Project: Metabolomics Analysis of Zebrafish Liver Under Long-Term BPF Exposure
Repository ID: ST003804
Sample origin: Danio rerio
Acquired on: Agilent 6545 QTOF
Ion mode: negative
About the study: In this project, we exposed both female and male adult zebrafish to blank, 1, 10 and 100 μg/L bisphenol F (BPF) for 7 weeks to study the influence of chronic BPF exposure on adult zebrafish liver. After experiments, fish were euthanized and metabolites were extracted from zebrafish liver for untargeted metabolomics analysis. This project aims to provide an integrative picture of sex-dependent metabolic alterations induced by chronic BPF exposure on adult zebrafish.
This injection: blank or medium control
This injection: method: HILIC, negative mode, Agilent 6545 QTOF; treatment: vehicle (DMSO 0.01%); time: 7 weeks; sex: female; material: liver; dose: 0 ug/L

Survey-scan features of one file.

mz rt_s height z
249.023 373 2.7e4 1
79.958 373 8.2e3 -
499.051 373 1.9e3 -
624.065 373 7.7e2 -
167.998 374 1.1e3 -
749.079 374 6.2e2 -
81.954 374 4.7e2 -
320.093 375 4.8e2 -
999.109 375 4.3e2 -
874.094 379 5.3e2 -
808.117 380 1.5e3 1
403.556 381 1.4e3 2
297.973 383 3.0e3 1
279.077 383 1.0e3 -
196.029 383 5.3e2 -
165.042 384 4.4e2 -
270.077 385 1.3e3 -
125.026 387 4.3e2 -
128.036 388 5.2e2 -
145.063 389 6.3e4 1
291.132 389 2.5e3 -
127.052 389 1.7e3 -
300.132 389 8.6e2 -
154.063 390 7.4e3 1
195.052 390 3.9e3 1
313.113 390 1.0e3 -
319.028 391 1.7e3 -
111.010 393 5.7e2 -
131.047 394 7.7e3 1
205.037 394 2.8e3 -
487.178 394 2.2e3 1
113.037 395 7.3e2 -
114.021 395 5.8e2 -
82.955 395 5.0e2 -
305.012 396 9.8e2 -
143.036 396 6.3e2 -
473.163 397 2.4e3 1
337.079 397 1.7e3 -
194.907 397 7.9e2 -
466.124 397 4.5e2 -
341.110 398 2.2e3 1
281.088 398 5.2e2 -
89.026 398 4.6e2 -
161.047 399 4.8e3 -
172.959 399 3.7e3 -
664.118 399 3.0e3 1
191.021 399 2.7e3 -
129.020 399 1.0e3 -
209.031 399 9.2e2 -
446.115 399 4.4e2 -
147.031 400 1.7e3 -
286.061 400 1.6e3 -
496.178 400 9.8e2 1
221.067 400 6.8e2 -
101.025 400 6.1e2 -
116.929 400 5.1e2 -
377.086 400 4.4e2 -
104.036 401 4.3e3 -
446.152 401 1.7e3 -
179.057 401 1.3e3 -
278.001 401 1.2e3 -
154.949 401 5.7e2 -
533.136 401 4.7e2 -
131.036 402 6.7e2 -
232.926 402 5.5e2 -
236.024 404 2.7e3 -
173.010 404 1.0e3 -
688.172 405 1.6e3 -
424.034 405 9.8e2 -
175.049 405 6.3e2 -
520.021 405 5.3e2 -
346.057 406 1.9e4 1
693.119 406 4.5e2 -
453.101 407 1.3e3 -
266.941 407 1.1e3 -
188.963 408 1.1e3 -
653.139 408 1.1e3 -
188.057 408 8.0e2 -
110.986 409 4.7e3 -
78.960 409 2.5e3 -
418.069 409 1.2e3 -
306.078 411 8.4e4 1
613.160 411 1.0e3 -
152.536 411 5.2e2 -
488.162 412 2.0e3 1
174.089 412 1.9e3 -
131.084 412 9.5e2 -
272.090 412 4.5e2 -
214.050 413 1.1e3 -
128.036 414 1.1e3 -
662.102 415 8.4e3 1
540.054 415 2.3e3 1
102.057 415 1.9e3 -
809.156 415 5.9e2 -
969.185 415 4.6e2 -
146.047 416 5.0e4 1
281.045 417 1.9e3 -
293.100 417 7.7e2 -
174.042 419 3.9e3 -
252.019 419 3.7e3 -
225.062 419 8.0e2 -
320.012 420 1.1e3 -
172.959 421 1.1e3 -
194.907 421 7.7e2 -
305.996 422 1.0e3 -
132.031 424 5.8e4 1
88.042 424 2.3e3 -
134.048 424 6.3e2 -
115.005 426 8.5e2 -
244.060 427 2.2e4 1
95.963 427 1.8e3 -
122.987 427 1.7e3 -
228.065 427 1.6e3 -
167.036 427 1.1e3 -
123.994 427 7.1e2 -
103.004 427 6.9e2 -
427.125 427 5.8e2 -
280.036 427 5.6e2 -
96.971 428 1.9e4 -
182.060 428 5.7e3 1
78.960 428 3.0e3 -
548.191 428 5.7e2 -
117.021 429 5.4e3 -
168.044 429 7.0e2 -
154.063 430 1.2e3 -
167.998 431 1.7e3 -
171.007 434 3.8e3 -
147.031 435 3.2e3 -
558.065 435 2.8e3 1
179.057 435 4.9e2 -
145.015 436 1.4e4 1
101.025 437 3.0e3 -
649.182 437 5.9e2 -
323.029 438 4.8e3 1
161.047 438 1.9e3 -
116.930 438 4.6e2 -
172.959 439 1.1e3 -
401.006 439 7.9e2 -
194.907 439 6.1e2 -
168.992 440 1.2e3 -
246.969 440 5.1e2 -
84.010 441 5.7e3 -
240.019 441 1.1e3 -
443.140 441 6.1e2 -
606.075 443 2.8e4 1
487.100 443 8.5e2 -
425.130 444 6.1e2 -
503.162 445 5.8e3 1
341.110 445 2.9e3 1
383.120 445 4.6e2 -
426.023 446 7.0e3 1
210.030 446 1.6e3 -
347.041 448 2.3e4 1
851.209 448 5.8e2 -
229.013 450 1.2e3 -
399.047 451 6.8e2 -
613.139 451 6.5e2 -
236.989 452 6.3e2 -
445.016 453 8.0e2 -
174.948 455 6.8e2 -
221.958 456 6.6e2 -
133.016 457 8.9e4 1
115.005 457 4.3e3 -
140.012 457 7.0e2 -
89.026 457 5.5e2 -
194.947 458 1.8e3 -
195.993 458 1.3e3 -
230.992 458 1.1e3 -
196.896 458 5.9e2 -
96.971 459 1.0e4 -
207.015 459 3.4e3 -
78.960 459 2.6e3 -
152.987 459 2.2e3 -
292.924 459 1.1e3 -
71.015 459 6.2e2 -
105.971 459 4.7e2 -
135.031 460 3.6e3 -
254.914 460 7.0e2 -
356.999 464 1.9e3 -
259.023 465 4.1e3 1
236.989 467 4.7e2 -
221.061 471 7.8e2 -
565.049 472 2.3e4 1
289.034 472 1.7e3 -
445.052 472 4.4e2 -
665.214 474 3.8e3 1
402.995 476 7.2e2 -
168.982 477 1.6e4 1
184.986 479 1.5e3 -
362.051 479 1.3e3 -
505.989 481 3.8e3 1
116.930 482 4.4e2 -
138.972 485 7.4e2 -
259.023 488 7.2e3 1
194.907 488 5.1e2 -
173.010 489 6.5e2 -
172.959 493 1.6e3 -
371.539 493 1.5e3 2
744.083 493 9.2e2 -
96.962 494 2.7e3 -
74.969 503 8.5e2 -
116.961 504 4.7e4 1
160.950 504 1.5e4 -
72.971 504 1.4e4 -
198.906 504 7.4e3 -
154.916 504 5.0e3 -
200.905 504 1.3e3 -
298.862 504 1.2e3 -
336.818 504 1.1e3 -
100.966 504 9.8e2 -
162.949 504 8.9e2 -
238.860 504 8.5e2 -
156.915 504 6.9e2 -
260.907 504 6.5e2 -
436.773 504 4.9e2 -
292.829 504 4.7e2 -
236.862 505 3.3e3 -
220.888 508 1.2e3 -
138.943 510 2.7e3 -
182.932 511 3.1e3 -
100.987 513 1.7e4 -
122.968 513 4.0e3 -
204.914 513 1.2e3 -
84.991 513 5.8e2 -
144.977 514 2.7e3 -
166.958 514 2.2e3 -
188.940 515 7.2e2 -
305.070 519 5.7e2 -
611.144 520 1.1e3 -
194.907 529 7.8e2 -
579.027 533 2.6e3 1
145.099 535 1.2e3 -
116.930 535 5.7e2 -
173.106 539 1.6e3 -
133.015 539 9.4e2 -
104.000 541 2.7e3 -
96.977 545 5.0e2 -
320.063 554 1.3e3 -
302.052 554 4.6e2 -
76.971 604 9.2e2 -
232.926 619 1.3e3 -
154.949 621 1.4e3 -
94.982 632 1.4e4 -
172.959 634 7.4e3 -
96.978 637 6.4e2 -
173.959 639 8.4e2 -
105.937 663 4.4e2 -
156.947 840 4.7e2 -
191.021 843 5.6e2 -
90.973 848 8.6e2 -
174.958 860 2.5e3 -
293.177 957 5.4e2 -
172.959 960 6.5e3 -
337.906 960 1.8e3 -
173.959 960 7.0e2 -
248.974 961 4.1e4 -
119.036 964 3.9e4 -
966.001 964 6.0e3 -
